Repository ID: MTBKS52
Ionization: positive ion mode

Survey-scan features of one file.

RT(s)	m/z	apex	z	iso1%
971	611.618	6.8e1	-	-
971	111.517	3.2e1	-	-
972	520.496	8.5e1	-	-
972	527.525	5.6e1	-	-
972	695.675	3.3e1	-	-
972	711.712	3.0e1	-	-
972	139.989	2.6e1	-	-
972	720.720	5.0e1	-	-
972	744.726	4.2e1	-	-
972	110.022	3.6e1	-	-
972	754.699	2.5e1	-	-
972	145.966	2.2e1	-	-
973	692.710	8.7e1	-	-
974	674.659	9.7e1	-	-
974	506.474	6.7e1	-	-
974	716.790	2.5e1	-	-
974	633.618	9.0e1	-	-
974	497.468	4.2e1	-	-
974	102.087	3.4e1	-	-
975	706.712	8.1e1	-	-
975	740.723	3.9e1	-	-
975	726.741	2.7e1	-	-
975	652.673	9.8e1	-	-
975	553.556	9.3e1	-	-
975	633.606	9.1e1	-	-
976	508.494	9.7e1	-	-
976	100.510	3.4e1	-	-
976	672.656	8.9e1	-	-
976	537.530	7.3e1	-	-
977	686.660	7.5e1	-	-
977	112.527	2.3e1	-	-
977	326.874	2.1e1	-	-
977	635.629	1.0e2	-	-
977	338.354	4.1e1	-	-
978	710.710	4.1e1	-	-
978	520.497	8.1e1	-	-
978	625.619	7.3e1	-	-
978	143.964	4.2e1	-	-
979	539.544	8.4e1	-	-
979	673.627	6.5e1	-	-
979	407.328	3.4e1	-	-
979	129.985	2.7e1	-	-
979	472.502	2.6e1	-	-
979	656.609	7.2e1	-	-
979	470.488	3.8e1	-	-
979	714.661	3.4e1	-	-
980	700.668	6.1e1	-	-
980	546.511	9.3e1	-	-
980	146.986	6.2e1	-	-
981	649.637	7.2e1	-	-
982	482.476	5.1e1	-	-
982	601.542	7.9e1	-	-
982	500.489	4.0e1	-	-
982	112.520	2.0e1	-	-
983	547.509	5.7e1	-	-
983	495.475	2.9e1	-	-
983	772.779	2.4e1	-	-
983	575.535	7.9e1	-	-
983	681.576	2.7e1	-	-
984	544.494	5.5e1	-	-
984	143.958	3.6e1	-	-
984	484.481	4.9e1	-	-
984	523.506	4.8e1	-	-
984	624.190	2.8e1	-	-
985	521.502	5.3e1	-	-
985	498.504	7.7e1	-	-
985	545.442	3.2e1	-	-
986	103.960	2.9e1	-	-
986	508.494	8.1e1	-	-
986	631.601	7.5e1	-	-
986	549.537	6.5e1	-	-
986	681.708	4.4e1	-	-
986	102.097	2.9e1	-	-
987	642.608	8.1e1	-	-
987	517.477	2.4e1	-	-
987	520.489	7.9e1	-	-
987	665.681	6.1e1	-	-
987	732.729	4.1e1	-	-
988	591.564	9.7e1	-	-
988	637.660	9.0e1	-	-
988	677.683	6.0e1	-	-
988	728.700	5.5e1	-	-
988	640.608	7.6e1	-	-
989	522.516	9.9e1	-	-
989	611.197	3.6e1	-	-
989	719.789	3.6e1	-	-
989	406.339	9.6e1	-	-
989	688.676	7.9e1	-	-
990	572.529	7.1e1	-	-
990	506.485	6.5e1	-	-
990	182.989	2.2e1	-	-
990	656.620	9.2e1	-	-
990	686.668	8.0e1	-	-
990	556.579	7.3e1	-	-
990	397.336	7.2e1	-	-
990	680.676	6.3e1	-	-
990	146.986	5.5e1	-	-
990	489.407	2.6e1	-	-
991	546.501	9.7e1	-	-
991	633.620	8.5e1	-	-
991	642.589	6.6e1	-	-
991	712.647	3.0e1	-	-
991	796.776	2.1e1	-	-
992	581.593	1.0e2	-	-
992	265.968	8.5e1	-	-
992	539.538	7.1e1	-	-
992	634.884	5.8e1	-	-
992	102.080	3.5e1	-	-
992	468.448	2.9e1	-	-
992	566.904	6.5e1	-	-
993	628.593	1.0e2	-	-
993	589.552	8.7e1	-	-
993	401.933	3.0e1	-	-
993	617.443	2.8e1	-	-
993	147.936	2.2e1	-	-
993	186.147	1.7e1	-	-
993	617.572	9.7e1	-	-
993	111.021	9.1e1	-	-
993	565.555	9.0e1	-	-
993	637.653	8.5e1	-	-
993	563.533	7.9e1	-	-
993	570.586	7.5e1	-	-
993	572.519	7.3e1	-	-
993	691.663	7.1e1	-	-
993	513.518	3.6e1	-	-
994	601.567	6.3e1	-	-
994	623.620	8.8e1	-	-
994	362.934	5.9e1	-	-
994	719.700	3.8e1	-	-
995	728.733	4.2e1	-	-
995	141.965	2.4e1	-	-
996	577.549	9.4e1	-	-
996	146.990	6.1e1	-	-
996	699.619	3.5e1	-	-
996	505.470	3.2e1	-	-
996	547.488	6.2e1	-	-
996	667.634	5.7e1	-	-
996	702.683	5.7e1	-	-
996	537.496	5.0e1	-	-
996	184.988	4.6e1	-	-
997	595.588	9.9e1	-	-
997	496.499	7.2e1	-	-
997	673.635	4.8e1	-	-
997	466.433	3.2e1	-	-
997	510.499	8.5e1	-	-
997	532.485	7.4e1	-	-
997	717.668	4.5e1	-	-
997	507.481	3.8e1	-	-
997	770.873	3.6e1	-	-
997	838.859	3.0e1	-	-
998	633.608	9.5e1	-	-
998	657.589	6.0e1	-	-
998	498.504	5.9e1	-	-
998	512.532	9.2e1	-	-
998	615.566	7.3e1	-	-
998	484.492	5.0e1	-	-
998	353.303	3.8e1	-	-
998	486.494	3.5e1	-	-
999	586.543	6.7e1	-	-
999	491.452	2.7e1	-	-
999	591.563	8.9e1	-	-
999	642.617	8.1e1	-	-
999	149.027	4.8e1	-	-
999	570.644	4.1e1	-	-
999	530.456	3.5e1	-	-
999	766.727	2.7e1	-	-
1000	704.701	6.4e1	-	-
1000	523.498	5.5e1	-	-
1001	498.913	7.7e1	-	-
1001	129.993	4.3e1	-	-
1001	682.615	3.9e1	-	-
1001	656.618	8.4e1	-	-
1001	509.469	4.4e1	-	-
1001	719.724	3.6e1	-	-
1002	746.754	3.6e1	-	-
1002	693.690	6.2e1	-	-
1002	146.987	4.5e1	-	-
1002	507.468	3.9e1	-	-
1002	508.532	3.8e1	-	-
1002	685.430	2.8e1	-	-
1003	634.884	5.3e1	-	-
1003	494.471	5.2e1	-	-
1003	470.480	3.2e1	-	-
1003	115.090	9.6e1	-	-
1003	629.576	7.9e1	-	-
1003	716.695	6.8e1	-	-
1003	700.693	5.8e1	-	-
1003	673.622	4.7e1	-	-
1003	679.756	2.5e1	-	-
1004	659.622	7.8e1	-	-
1004	701.768	1.8e1	-	-
1004	512.529	7.9e1	-	-
1004	498.904	7.8e1	-	-
1004	498.512	6.7e1	-	-
1005	146.989	5.2e1	-	-
1005	103.960	3.1e1	-	-
1005	786.779	2.2e1	-	-
1005	338.341	2.9e1	-	-
1006	692.709	8.9e1	-	-
1006	532.484	6.8e1	-	-
1006	313.241	2.4e1	-	-
1007	659.611	7.7e1	-	-
1007	617.581	9.9e1	-	-
1007	565.544	8.5e1	-	-
1008	498.914	6.8e1	-	-
1008	732.730	6.5e1	-	-
1008	766.780	2.4e1	-	-
1008	469.929	4.7e1	-	-
1009	642.584	8.5e1	-	-
1009	575.534	8.5e1	-	-
1009	700.677	6.5e1	-	-
1009	498.501	7.7e1	-	-
1009	391.285	6.1e1	-	-
1010	643.592	7.9e1	-	-
1010	654.606	7.6e1	-	-
1010	515.407	2.8e1	-	-
1010	716.704	6.6e1	-	-
1011	619.609	8.7e1	-	-
1011	702.696	7.2e1	-	-
1012	508.489	8.8e1	-	-
1012	518.480	5.7e1	-	-
1012	557.462	3.7e1	-	-
1012	694.710	7.2e1	-	-
1012	706.743	6.7e1	-	-
1012	539.524	6.6e1	-	-
1012	541.557	4.4e1	-	-
1012	537.912	3.4e1	-	-
1013	525.549	4.6e1	-	-
1013	111.020	3.5e1	-	-
1013	546.507	8.7e1	-	-
1013	566.910	8.2e1	-	-
1013	551.543	7.6e1	-	-
1013	612.633	6.9e1	-	-
1013	443.332	5.4e1	-	-
1014	693.690	6.0e1	-	-
1014	600.549	8.9e1	-	-
1014	649.633	8.5e1	-	-
1014	670.635	7.4e1	-	-
1014	838.863	4.6e1	-	-
1014	605.902	4.5e1	-	-
1014	505.434	2.9e1	-	-
1015	656.621	9.0e1	-	-
1015	520.490	8.4e1	-	-
1015	680.680	8.4e1	-	-
1015	686.670	8.1e1	-	-
1016	566.901	8.5e1	-	-
1016	102.097	2.4e1	-	-
1016	665.678	8.1e1	-	-
1016	525.523	6.6e1	-	-
1017	539.542	7.1e1	-	-
1017	684.661	7.0e1	-	-
1017	498.501	6.5e1	-	-
1017	469.939	5.2e1	-	-
1017	129.991	4.8e1	-	-
1017	504.427	2.8e1	-	-
1017	628.588	1.0e2	-	-
1017	559.497	5.5e1	-	-
1018	561.519	7.4e1	-	-
1018	685.425	6.6e1	-	-
1019	721.584	4.8e1	-	-
1019	544.483	4.4e1	-	-
1019	545.468	4.0e1	-	-
1019	321.322	9.7e1	-	-
1019	338.787	9.2e1	-	-
1019	698.675	8.2e1	-	-
1019	518.484	5.4e1	-	-
1020	790.765	2.6e1	-	-
1021	628.576	9.4e1	-	-
1021	706.712	8.7e1	-	-
1021	1006.768	3.0e1	-	-
1022	738.736	3.8e1	-	-
1023	629.583	9.3e1	-	-
1023	714.672	7.3e1	-	-
1023	528.554	5.7e1	-	-
1023	102.089	3.6e1	-	-
1023	362.936	9.8e1	-	-
1023	663.685	9.2e1	-	-
1023	558.511	7.5e1	-	-
1023	613.572	6.1e1	-	-
1023	482.468	6.0e1	-	-
1023	681.728	4.4e1	-	-
1023	529.441	3.3e1	-	-
1023	464.428	2.9e1	-	-
1024	642.594	9.4e1	-	-
1024	838.829	6.2e1	-	-
1024	468.453	3.3e1	-	-
1024	657.607	8.4e1	-	-
1024	462.869	3.7e1	-	-
1024	619.422	2.9e1	-	-
1025	665.660	9.3e1	-	-
1025	655.547	4.0e1	-	-
1025	603.565	1.0e2	-	-
1025	326.887	4.8e1	-	-
1025	519.474	4.6e1	-	-
1025	502.440	4.1e1	-	-
1026	549.521	9.9e1	-	-
1026	711.696	3.1e1	-	-
1026	103.962	2.6e1	-	-
1026	144.988	9.5e1	-	-
1026	659.635	9.5e1	-	-
1026	731.521	6.7e1	-	-
1026	707.710	5.0e1	-	-
1026	511.484	4.8e1	-	-
1027	698.670	9.1e1	-	-
1027	532.498	8.3e1	-	-
1027	738.713	4.6e1	-	-
1027	736.789	4.5e1	-	-
1027	490.435	3.7e1	-	-
1027	684.643	1.0e2	-	-
1027	766.506	5.2e1	-	-
1027	462.855	3.0e1	-	-
1027	709.783	2.9e1	-	-
1028	671.621	6.7e1	-	-
1028	146.987	5.7e1	-	-
1028	777.537	7.4e1	-	-
1028	730.710	6.9e1	-	-
1028	480.464	5.4e1	-	-
1029	537.527	9.2e1	-	-
1029	744.767	4.8e1	-	-
1029	736.520	6.4e1	-	-
1029	518.467	6.2e1	-	-
1029	401.944	4.8e1	-	-
1030	675.658	9.4e1	-	-
1030	704.698	9.0e1	-	-
1030	506.477	8.3e1	-	-
1030	732.760	6.9e1	-	-
1030	493.447	4.0e1	-	-
1030	611.630	9.8e1	-	-
1030	470.450	4.2e1	-	-
1031	482.480	7.2e1	-	-
1031	549.532	9.5e1	-	-
1031	481.434	3.5e1	-	-
1031	786.822	2.9e1	-	-
1032	587.537	9.4e1	-	-
1032	906.848	5.9e1	-	-
1032	102.090	3.2e1	-	-
1032	494.469	8.0e1	-	-
1033	702.683	9.4e1	-	-
1033	687.688	6.9e1	-	-
1033	870.789	5.1e1	-	-
1033	709.703	4.5e1	-	-
1033	486.506	4.3e1	-	-
1033	838.853	8.0e1	-	-
1033	728.776	4.9e1	-	-
1034	508.486	1.0e2	-	-
1034	556.570	8.6e1	-	-
1034	129.992	5.9e1	-	-
1034	741.865	5.0e1	-	-
1035	742.495	6.0e1	-	-
1036	535.511	7.4e1	-	-
1036	645.609	1.0e2	-	-
1036	716.713	9.7e1	-	-
1036	738.671	4.2e1	-	-
1036	102.096	3.0e1	-	-
1037	706.702	9.9e1	-	-
1037	677.675	9.8e1	-	-
1037	619.429	4.2e1	-	-
1037	444.336	3.7e1	-	-
1038	653.659	7.8e1	-	-
1038	612.688	4.7e1	-	-
1039	542.556	8.0e1	-	-
1039	355.290	7.8e1	-	-
1039	547.496	7.4e1	-	-
1039	450.408	2.9e1	-	-
1041	643.590	9.3e1	-	-
1041	756.711	5.2e1	-	-
1041	532.481	9.5e1	-	-
1041	673.655	8.5e1	-	-
1041	413.292	7.2e1	-	-
1041	523.495	6.7e1	-	-
1041	492.453	6.4e1	-	-
1041	740.681	4.6e1	-	-
1041	505.450	4.2e1	-	-
1042	506.475	7.3e1	-	-
1042	521.485	6.7e1	-	-
1042	673.888	5.2e1	-	-
1042	742.510	3.6e1	-	-
1042	700.683	1.0e2	-	-
1042	694.697	9.1e1	-	-
1042	541.530	8.5e1	-	-
1042	478.439	4.5e1	-	-
1043	838.850	9.6e1	-	-
1044	629.583	9.8e1	-	-
1044	684.639	9.6e1	-	-
1044	706.713	8.8e1	-	-
1044	492.457	6.1e1	-	-
1044	401.941	4.8e1	-	-
1044	102.089	3.2e1	-	-
1045	569.587	8.9e1	-	-
1045	497.493	4.7e1	-	-
1045	615.570	9.8e1	-	-
1045	572.520	9.0e1	-	-
1046	703.657	7.1e1	-	-
1046	906.800	4.7e1	-	-
1047	583.599	9.3e1	-	-
1047	710.679	6.9e1	-	-
1047	563.539	1.0e2	-	-
1047	521.506	5.9e1	-	-
1047	545.479	5.5e1	-	-
1047	746.768	5.5e1	-	-
